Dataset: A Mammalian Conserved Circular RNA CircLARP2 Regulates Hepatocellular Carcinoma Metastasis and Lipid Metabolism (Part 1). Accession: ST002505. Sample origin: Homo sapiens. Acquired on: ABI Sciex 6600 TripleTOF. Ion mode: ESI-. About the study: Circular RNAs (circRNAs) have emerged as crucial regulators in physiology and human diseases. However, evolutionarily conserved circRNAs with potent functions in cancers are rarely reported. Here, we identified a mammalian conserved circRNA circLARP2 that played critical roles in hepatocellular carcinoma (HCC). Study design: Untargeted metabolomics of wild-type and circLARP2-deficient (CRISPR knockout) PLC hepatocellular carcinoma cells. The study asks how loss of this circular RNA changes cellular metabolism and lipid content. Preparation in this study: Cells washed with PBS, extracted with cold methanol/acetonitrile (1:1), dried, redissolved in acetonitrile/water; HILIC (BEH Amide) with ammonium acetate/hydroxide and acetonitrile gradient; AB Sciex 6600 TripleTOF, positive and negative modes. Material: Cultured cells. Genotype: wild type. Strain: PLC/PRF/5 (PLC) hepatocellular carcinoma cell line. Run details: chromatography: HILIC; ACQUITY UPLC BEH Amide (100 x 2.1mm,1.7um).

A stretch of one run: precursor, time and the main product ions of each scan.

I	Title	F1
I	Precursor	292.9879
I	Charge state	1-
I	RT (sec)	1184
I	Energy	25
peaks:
236.1057	999
221.1551	681
89.0235	497
157.0117	461
220.1474	170
156.8956	134
92.9272	75
215.8281	72
224.9908	56
96.9214	49
266.9163	48
262.3100	47

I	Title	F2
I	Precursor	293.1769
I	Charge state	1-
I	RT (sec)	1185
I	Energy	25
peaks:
236.1059	999
221.1550	815
293.1793	686
157.0115	566
89.0236	516
220.1473	175
156.8950	162
92.9272	102
156.9985	88
112.9846	81
216.2269	81
119.9460	63
208.0645	60
166.9237	57

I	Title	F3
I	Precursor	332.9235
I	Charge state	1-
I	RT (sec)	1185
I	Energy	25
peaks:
112.9849	999
265.1484	288
180.9738	88
94.9241	63
142.9842	36
153.8363	34
294.2474	34
254.1109	32

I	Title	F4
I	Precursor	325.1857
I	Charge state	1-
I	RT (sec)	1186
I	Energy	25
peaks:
325.1855	999
104.9529	37
189.0081	19
121.9434	19
102.9561	13
265.1490	11
92.9273	8
119.9465	8
112.9845	8
144.9038	7
100.9137	7
205.1946	6
126.1139	5

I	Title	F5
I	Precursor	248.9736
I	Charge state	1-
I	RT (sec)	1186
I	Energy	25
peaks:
112.9849	999
248.9739	634
180.9728	22

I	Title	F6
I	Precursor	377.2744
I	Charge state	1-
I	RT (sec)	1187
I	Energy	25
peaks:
104.9531	999
112.9849	356
240.9307	138
157.0108	114
172.9412	109
102.9555	84
174.0013	81
104.1020	76

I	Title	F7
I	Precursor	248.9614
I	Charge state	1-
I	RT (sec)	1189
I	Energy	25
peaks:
112.9849	999
180.9726	21

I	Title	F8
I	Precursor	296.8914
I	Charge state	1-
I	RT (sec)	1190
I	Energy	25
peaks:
92.9272	999
102.9560	541
160.9156	59
170.9437	37
160.9751	32
187.0491	25
87.0083	24
189.9080	21

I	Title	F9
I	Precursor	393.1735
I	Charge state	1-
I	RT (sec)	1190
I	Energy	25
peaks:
325.1855	999
104.9533	162
102.9562	91
215.1315	86
215.1512	75
189.0083	67
121.9436	60
179.8694	57
148.1061	54
377.3628	52

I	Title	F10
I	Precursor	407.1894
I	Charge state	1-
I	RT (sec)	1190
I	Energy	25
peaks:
339.2018	999
119.9466	141
102.9560	124
202.9028	113
112.9851	105
160.8093	96
217.8451	87

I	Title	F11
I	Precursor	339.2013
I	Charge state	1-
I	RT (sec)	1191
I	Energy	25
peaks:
339.2011	999
203.9360	21
119.9459	18
112.9850	11
102.9564	9
206.1484	8
94.9436	8

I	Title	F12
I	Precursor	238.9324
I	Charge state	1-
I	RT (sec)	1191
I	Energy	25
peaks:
102.9560	999
112.9849	105
170.9443	27
195.1396	22

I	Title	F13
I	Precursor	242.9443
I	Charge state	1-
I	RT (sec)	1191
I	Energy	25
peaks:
174.9558	999
146.9607	270
122.8936	67
92.9271	37

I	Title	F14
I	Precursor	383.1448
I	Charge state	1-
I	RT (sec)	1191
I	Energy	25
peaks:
325.1853	999
94.9246	223
215.2490	197
383.1447	168
119.9464	165
121.9437	119
114.9539	95
178.8680	89
332.2932	86
104.9535	82
98.9964	79

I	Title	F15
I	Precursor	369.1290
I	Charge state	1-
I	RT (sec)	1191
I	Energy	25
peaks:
311.1700	999
164.9274	677
174.9561	273
232.9359	148
112.9849	130
369.1302	123
92.9272	121
188.9434	118
232.9132	107
181.1806	101
96.9214	99
176.7917	96
95.0509	92
355.8322	82
259.7474	79

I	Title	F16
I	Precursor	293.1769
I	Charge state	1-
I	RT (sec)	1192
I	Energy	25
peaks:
236.1060	999
221.1547	619
157.0115	561
293.1796	546
89.0236	428
220.1472	112
112.9850	80
216.2331	70
92.9273	56
119.9455	47
224.9931	47
221.1777	47
156.8952	47
166.9247	46
124.8956	45
268.0742	43
121.9692	43
157.0874	40

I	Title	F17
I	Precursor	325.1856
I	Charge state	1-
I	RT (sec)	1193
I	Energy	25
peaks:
325.1856	999
104.9532	32
189.0080	20
121.9431	19
102.9559	19
265.1473	13
112.9845	12
92.9270	10
306.3337	8
217.1532	8
257.0327	7
178.1916	6
302.8121	6

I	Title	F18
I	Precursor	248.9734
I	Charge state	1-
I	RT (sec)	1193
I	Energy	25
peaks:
112.9849	999
248.9740	596
180.9734	23

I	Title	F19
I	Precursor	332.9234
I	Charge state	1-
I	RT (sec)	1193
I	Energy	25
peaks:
112.9849	999
265.1486	252
180.9730	65
146.9651	43
301.9438	42
129.0554	40
94.9241	39
196.9435	33
145.9475	32

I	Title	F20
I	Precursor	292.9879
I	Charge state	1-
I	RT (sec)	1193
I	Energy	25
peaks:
236.1059	999
221.1549	748
157.0111	492
89.0237	444
220.1471	153
208.0649	88
156.8957	82
92.9271	75
215.9546	74
221.1331	70
96.9209	63
146.9780	53

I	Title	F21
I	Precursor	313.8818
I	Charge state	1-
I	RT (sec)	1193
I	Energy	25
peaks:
119.9463	999
92.9274	149
201.9937	121
267.2371	60
78.0357	56

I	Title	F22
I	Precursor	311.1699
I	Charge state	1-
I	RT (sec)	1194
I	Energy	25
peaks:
311.1697	999
174.9559	241
92.9275	33
146.9607	14
102.9562	10
258.1266	8
175.1502	7
218.2744	7
167.1309	6
119.9458	6

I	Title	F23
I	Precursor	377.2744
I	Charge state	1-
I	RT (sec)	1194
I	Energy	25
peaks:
104.9530	999
112.9850	274
157.0116	115
353.2462	85
302.3697	84
89.0233	76
82.9416	70

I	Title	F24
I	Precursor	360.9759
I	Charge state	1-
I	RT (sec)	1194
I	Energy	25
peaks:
157.0112	999
236.1057	717
293.1772	582
221.1547	439
89.0233	240
112.9843	201
156.8956	117
110.0354	93
164.9281	91

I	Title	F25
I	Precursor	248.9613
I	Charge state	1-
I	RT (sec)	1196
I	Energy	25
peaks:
112.9849	999
180.9728	22

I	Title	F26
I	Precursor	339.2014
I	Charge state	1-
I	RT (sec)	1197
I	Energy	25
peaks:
339.2011	999
119.9461	19
102.9560	16
203.9366	9

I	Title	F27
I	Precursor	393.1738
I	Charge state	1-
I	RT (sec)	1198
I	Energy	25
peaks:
325.1859	999
104.9536	231
189.0093	122
215.1316	89
215.1515	81
124.0306	72
297.8291	70
175.8618	67
109.0341	59

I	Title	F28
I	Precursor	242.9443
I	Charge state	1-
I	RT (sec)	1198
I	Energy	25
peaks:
174.9559	999
146.9606	246
122.8938	59
92.9272	40
214.0368	36
214.0153	31

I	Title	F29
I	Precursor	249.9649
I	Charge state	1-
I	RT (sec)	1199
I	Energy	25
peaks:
103.9196	999
113.9882	671
204.9808	651
112.9848	592
160.9900	487
123.9460	352
181.9178	246
87.9245	206
104.9274	120
106.9434	104
78.9451	101
205.9889	98
133.9248	89

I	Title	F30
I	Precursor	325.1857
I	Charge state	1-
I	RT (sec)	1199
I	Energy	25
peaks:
325.1855	999
104.9532	34
121.9431	19
189.0083	15
265.1496	14
102.9560	12
144.9028	9
217.1476	8
112.9845	7
129.9754	7
119.9463	6

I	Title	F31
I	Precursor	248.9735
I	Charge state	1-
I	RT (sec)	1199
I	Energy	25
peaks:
112.9849	999
248.9738	609

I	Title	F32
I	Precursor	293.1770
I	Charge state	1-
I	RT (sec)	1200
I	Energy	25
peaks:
236.1064	999
221.1549	832
293.1785	684
89.0235	594
157.0112	583
220.1469	147
156.8952	108
216.2245	99
92.9273	82

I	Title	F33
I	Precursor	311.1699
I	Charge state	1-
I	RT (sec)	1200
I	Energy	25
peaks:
311.1697	999
174.9559	237
92.9272	32
146.9604	25
102.9558	7
284.7651	7
242.9428	7
256.2759	7
193.9584	5

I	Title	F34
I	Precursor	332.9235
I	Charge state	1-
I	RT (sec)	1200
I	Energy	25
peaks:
112.9849	999
265.1496	270
180.9736	87
146.9653	46
94.9245	39
81.9432	35
149.9984	34

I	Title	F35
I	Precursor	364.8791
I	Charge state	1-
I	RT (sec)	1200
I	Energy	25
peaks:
92.9273	999
102.9562	792
297.1547	395
228.9035	381
170.9438	125
112.9853	87
160.9154	83
218.2364	80
102.8897	74

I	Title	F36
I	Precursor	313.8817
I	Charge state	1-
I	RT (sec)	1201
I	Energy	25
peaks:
119.9464	999
201.9935	106
217.0126	53
167.9903	50

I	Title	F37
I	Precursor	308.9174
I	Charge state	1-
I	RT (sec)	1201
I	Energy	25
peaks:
104.9531	999
112.9849	139
172.9416	96
220.8534	34
89.0235	34
102.9564	34
157.0111	30
216.8018	26
239.9289	22

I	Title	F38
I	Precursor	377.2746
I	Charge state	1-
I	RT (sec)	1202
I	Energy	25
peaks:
104.9531	999
112.9850	259
172.9409	213
240.9301	99
102.9563	95
157.0108	92
354.2887	67

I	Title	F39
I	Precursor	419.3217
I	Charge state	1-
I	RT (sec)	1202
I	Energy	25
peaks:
217.8427	999
146.9656	908
146.9820	792
351.2539	601
390.7953	577
180.1158	554
331.1110	529
245.9021	512
304.7722	478
95.8962	461

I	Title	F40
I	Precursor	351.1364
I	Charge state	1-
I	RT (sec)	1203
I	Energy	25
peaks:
283.2649	999
146.9827	971
351.1369	635
146.9656	523
236.1070	356
157.0115	289
102.9560	261
293.1787	260
221.1551	231
333.0050	186
92.9273	173
114.9505	144
129.9751	137
307.0269	136
96.9404	123
142.9470	120
224.0592	115

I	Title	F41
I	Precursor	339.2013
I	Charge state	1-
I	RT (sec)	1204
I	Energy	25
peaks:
339.2010	999
119.9463	26
203.9367	20
216.1817	14
271.2288	13
102.9556	10
121.9773	10
117.0444	9
128.8256	9
91.0611	8

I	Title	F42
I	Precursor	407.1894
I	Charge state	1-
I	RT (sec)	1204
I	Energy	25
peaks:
339.2017	999
215.2553	177
102.9563	125
376.2647	114
119.9469	108
267.9002	101
155.9756	97
309.1429	93

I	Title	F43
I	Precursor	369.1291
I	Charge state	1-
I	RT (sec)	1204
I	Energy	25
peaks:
311.1696	999
164.9271	741
174.9559	236
188.9420	196
232.9343	149
92.9267	139
99.0079	129
96.9212	129
112.9851	121
104.9531	115
175.9816	100

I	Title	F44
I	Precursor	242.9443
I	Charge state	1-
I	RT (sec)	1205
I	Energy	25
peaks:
174.9559	999
146.9609	277
122.8937	54
214.0363	43
92.9276	33
214.0148	20
115.9196	20

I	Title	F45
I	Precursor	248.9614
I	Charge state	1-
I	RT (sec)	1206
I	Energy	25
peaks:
112.9849	999
180.9731	21

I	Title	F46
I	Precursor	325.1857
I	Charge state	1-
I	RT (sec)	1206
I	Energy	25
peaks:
325.1855	999
104.9532	36
121.9432	19
189.0076	17
102.9562	15
265.1479	14
112.9844	11
129.9752	11
92.9269	8
119.9464	7
97.8817	7
154.9066	6
178.0442	5

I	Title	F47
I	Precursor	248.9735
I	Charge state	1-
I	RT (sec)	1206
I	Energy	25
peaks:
112.9849	999
248.9739	565
180.9724	21

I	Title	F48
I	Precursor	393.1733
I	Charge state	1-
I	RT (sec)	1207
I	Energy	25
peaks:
325.1855	999
104.9533	242
189.0092	135
215.1497	115
112.9850	88
92.9269	74
102.9559	73
117.9515	68
357.7528	67
311.1056	61
78.9373	57
239.0064	56

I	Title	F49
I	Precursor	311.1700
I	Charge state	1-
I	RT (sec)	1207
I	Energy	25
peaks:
311.1696	999
174.9558	199
92.9271	29
146.9601	13
242.9454	7

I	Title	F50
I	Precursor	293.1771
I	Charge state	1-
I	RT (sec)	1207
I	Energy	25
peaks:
236.1058	999
221.1551	739
293.1788	632
157.0117	562
89.0236	513
220.1479	160
92.9274	121
156.8945	75
208.0648	62
119.9474	51
112.9849	46
217.9875	46

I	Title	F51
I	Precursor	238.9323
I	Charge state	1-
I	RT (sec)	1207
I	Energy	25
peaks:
102.9560	999
112.9850	91
170.9442	21

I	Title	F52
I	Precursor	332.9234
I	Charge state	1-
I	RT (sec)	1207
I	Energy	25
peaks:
112.9849	999
265.1497	201
180.9733	81
266.1804	31
323.3788	30
81.9364	28
119.1182	26

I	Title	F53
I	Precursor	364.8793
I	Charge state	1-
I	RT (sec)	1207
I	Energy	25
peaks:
92.9272	999
102.9559	839
228.9022	389
297.1540	359
170.9439	163
160.9145	106
286.2209	69
340.8943	65
306.9538	61

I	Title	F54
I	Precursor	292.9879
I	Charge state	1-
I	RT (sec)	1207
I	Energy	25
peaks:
236.1055	999
221.1549	773
89.0235	526
157.0116	486
220.1466	138
156.8952	110
208.0645	83
112.9850	74
92.9272	72
96.9215	58

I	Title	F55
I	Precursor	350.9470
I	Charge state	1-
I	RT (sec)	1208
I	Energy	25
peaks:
146.9823	999
283.2657	916
146.9659	578
293.1790	395
236.1066	323
102.9562	305
98.9563	237
221.1548	236
157.0120	194
142.9461	186
217.8476	180
333.0023	175
146.9062	167
89.0238	166
307.0220	152
263.0341	141

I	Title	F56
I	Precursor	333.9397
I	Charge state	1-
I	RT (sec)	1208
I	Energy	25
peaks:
129.9752	999
112.9848	68
266.1521	41
218.2481	31
197.9633	27
278.9435	26
126.1584	22
264.2219	22

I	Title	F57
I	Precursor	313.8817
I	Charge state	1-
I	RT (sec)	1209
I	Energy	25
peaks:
119.9463	999
213.7913	115
92.9275	102
301.9503	100
177.9048	62
120.0418	56
260.8437	54
145.0604	51

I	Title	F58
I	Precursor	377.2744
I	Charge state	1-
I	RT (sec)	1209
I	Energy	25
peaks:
104.9532	999
112.9851	360
240.9295	134
216.0181	133
157.0108	108
166.9439	91
275.1534	81
345.3442	79
172.9413	78
89.0235	76
182.1110	69

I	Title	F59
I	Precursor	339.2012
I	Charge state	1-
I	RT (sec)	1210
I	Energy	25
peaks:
339.2012	999
203.9364	23
119.9467	20
112.9846	15
92.9270	15
94.9241	15
114.9378	11
246.9373	10
303.9460	10
314.2978	10
216.1947	9

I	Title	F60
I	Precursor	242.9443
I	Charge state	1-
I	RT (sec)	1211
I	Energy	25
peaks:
174.9560	999
146.9610	239
122.8939	74
214.0334	64
92.9273	40

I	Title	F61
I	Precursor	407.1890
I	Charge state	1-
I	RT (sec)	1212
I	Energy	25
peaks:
339.2012	999
214.0097	196
119.9460	157
102.9559	148
92.9271	143
213.9878	142
143.9068	94
170.1015	91
81.0388	87

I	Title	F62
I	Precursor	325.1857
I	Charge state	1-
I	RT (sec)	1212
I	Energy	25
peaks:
325.1855	999
104.9529	29
121.9429	16
265.1485	12
129.9750	10
214.9148	10
102.9563	10
144.9037	9
92.9269	9
189.0082	8
119.9463	7
214.8941	6
100.9119	6

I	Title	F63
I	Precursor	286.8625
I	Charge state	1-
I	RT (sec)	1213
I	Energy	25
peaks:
92.9271	999
218.9844	115
102.9558	98
215.1564	89
244.9339	69
218.8743	67
150.8864	65
82.1153	53
116.9364	46
94.9238	45

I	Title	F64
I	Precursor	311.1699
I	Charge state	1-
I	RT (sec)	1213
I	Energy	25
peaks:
311.1696	999
174.9559	210
92.9272	30
146.9604	18
242.9436	7
105.0573	7
145.9591	7
220.8014	6

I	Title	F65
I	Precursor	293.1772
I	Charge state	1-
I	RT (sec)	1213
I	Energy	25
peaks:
236.1058	999
221.1550	719
293.1800	642
157.0116	558
89.0235	484
220.1477	209
92.9272	90
156.8955	86
112.9847	66
217.1551	60
250.9449	48
96.9214	47

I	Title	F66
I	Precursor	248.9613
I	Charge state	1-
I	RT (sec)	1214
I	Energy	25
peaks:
112.9849	999
180.9731	23

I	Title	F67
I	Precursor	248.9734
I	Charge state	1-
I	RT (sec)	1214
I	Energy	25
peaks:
112.9849	999
248.9739	601
180.9729	24

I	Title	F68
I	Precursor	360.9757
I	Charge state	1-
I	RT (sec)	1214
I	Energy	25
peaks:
157.0114	999
236.1051	858
293.1772	574
221.1557	493
112.9849	253
214.9986	192
89.0236	170
156.8954	102
257.8573	97
323.9910	90
150.1199	86
234.0554	83

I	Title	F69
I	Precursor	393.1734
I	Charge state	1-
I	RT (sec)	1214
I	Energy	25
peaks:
325.1859	999
104.9530	208
112.9851	97
102.9563	95
121.9430	94
189.0088	67
188.8953	61
180.1488	59

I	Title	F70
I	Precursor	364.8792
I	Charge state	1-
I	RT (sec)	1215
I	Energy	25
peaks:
92.9271	999
102.9561	636
297.1525	305
228.9030	300
170.9439	190
160.9146	106
256.7352	62
105.9516	56

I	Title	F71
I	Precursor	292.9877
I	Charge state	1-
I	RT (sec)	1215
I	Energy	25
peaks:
236.1061	999
221.1548	847
157.0116	556
89.0235	502
220.1468	154
92.9272	125
156.8951	62

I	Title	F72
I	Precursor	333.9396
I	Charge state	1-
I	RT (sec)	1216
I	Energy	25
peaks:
129.9752	999
112.9852	65
266.1524	40
215.2656	40
246.2468	24

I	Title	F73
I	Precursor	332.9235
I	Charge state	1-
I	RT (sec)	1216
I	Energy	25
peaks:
112.9849	999
265.1477	168
180.9740	62
214.9137	43
214.9331	42
146.9813	33
94.9246	31
146.9663	29

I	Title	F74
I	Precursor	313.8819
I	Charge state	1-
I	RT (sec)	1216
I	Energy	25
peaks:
119.9463	999
92.9272	138
201.9952	95
245.9308	56
170.0995	51
